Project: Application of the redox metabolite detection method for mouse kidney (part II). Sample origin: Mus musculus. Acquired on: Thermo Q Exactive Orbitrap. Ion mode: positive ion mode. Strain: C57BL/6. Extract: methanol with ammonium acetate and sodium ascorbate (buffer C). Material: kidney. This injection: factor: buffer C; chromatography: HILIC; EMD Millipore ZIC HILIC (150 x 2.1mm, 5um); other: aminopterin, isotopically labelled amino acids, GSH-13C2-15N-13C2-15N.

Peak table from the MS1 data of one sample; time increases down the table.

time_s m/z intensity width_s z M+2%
482 181.008 2.7e5 18 - -
482 155.107 1.8e5 29 - -
482 447.050 1.8e5 12 - -
482 403.232 1.7e5 16 - -
482 103.039 1.6e5 21 - -
482 411.223 1.6e5 12 - -
482 231.133 1.4e5 19 - -
482 334.196 1.3e5 10 - -
482 270.107 1.2e5 22 - -
483 246.144 5.1e5 16 - -
483 259.129 4.3e5 18 - -
483 314.207 4.0e5 33 - -
483 332.170 3.8e5 13 - -
483 303.118 2.4e5 28 - -
483 195.101 2.3e5 7 - -
483 464.374 1.4e5 25 - -
483 172.152 1.3e5 45 - -
483 431.141 1.3e5 12 - -
483 219.134 1.3e5 9 - -
483 135.080 1.2e5 9 - -
483 279.119 1.2e5 10 - -
483 176.128 9.6e4 7 - -
483 76.022 9.4e4 16 - -
483 113.060 9.1e4 15 - -
485 166.053 7.6e5 18 - -
485 407.111 7.2e5 15 - -
485 274.187 6.1e5 18 - -
485 292.046 4.9e5 21 - -
485 136.062 4.3e5 18 - -
485 596.217 3.1e5 15 - -
485 334.139 3.0e5 16 - -
485 172.067 2.3e5 18 - -
485 112.076 1.8e5 25 - -
485 344.165 1.7e5 18 - -
485 213.064 1.6e5 9 - -
485 263.000 1.6e5 15 - -
485 735.572 1.5e5 21 - -
485 349.067 1.3e5 13 - -
485 226.080 1.2e5 16 - -
485 364.154 9.4e4 12 - -
485 130.086 9.2e4 40 - -
486 202.035 5.2e5 19 - -
486 370.172 4.4e5 16 - -
486 197.089 4.1e5 15 - -
486 318.166 2.7e5 18 - -
486 359.204 1.8e5 15 - -
486 289.150 1.3e5 15 - -
486 282.221 1.1e5 39 - -
486 302.087 1.0e5 12 - -
486 151.112 8.8e4 40 - -
486 334.161 8.8e4 9 - -
486 161.038 7.4e4 15 - -
487 269.039 5.6e5 18 - -
487 203.103 2.9e5 18 - -
487 291.021 1.7e5 15 - -
487 124.023 1.7e5 18 - -
487 238.092 1.4e5 12 - -
487 304.248 1.4e5 159 - -
487 238.111 1.0e5 28 - -
487 380.241 6.8e4 36 - -
487 372.066 6.6e4 31 - -
487 136.105 6.5e4 27 - -
487 172.097 6.4e4 37 - -
489 344.090 2.0e5 13 - -
489 360.362 1.4e5 49 - -
489 298.966 1.2e5 10 - -
489 235.092 6.8e4 9 - -
489 98.984 6.6e4 22 - -
489 206.102 6.0e4 19 - -
490 365.143 6.8e5 16 1 -
490 218.973 2.8e5 22 - -
490 292.115 2.6e5 13 - -
490 388.154 2.5e5 15 - -
490 214.091 2.2e5 47 - -
490 381.117 2.0e5 15 - -
490 190.064 1.9e5 16 - -
490 189.985 1.4e5 18 - -
490 388.173 1.4e5 12 - -
490 274.110 1.4e5 15 - -
490 276.155 1.4e5 13 - -
490 277.175 1.3e5 15 - -
490 436.342 1.2e5 43 - -
490 313.070 1.1e5 13 - -
490 127.050 1.0e5 13 - -
490 120.011 9.9e4 16 - -
490 278.033 9.7e4 12 - -
490 364.198 9.0e4 16 - -
490 793.593 8.9e4 19 - -
490 209.154 8.9e4 37 - -
490 174.998 8.9e4 39 - -
490 132.077 8.3e4 13 - -
490 250.036 8.1e4 34 - -
490 553.261 6.6e4 9 - -
490 492.405 6.3e4 22 - -
490 129.018 5.4e4 10 - -
492 203.139 4.1e5 18 - -
492 284.124 2.1e5 13 - -
492 131.082 1.9e5 18 - -
492 245.113 1.6e5 15 - -
492 410.136 1.3e5 12 - -
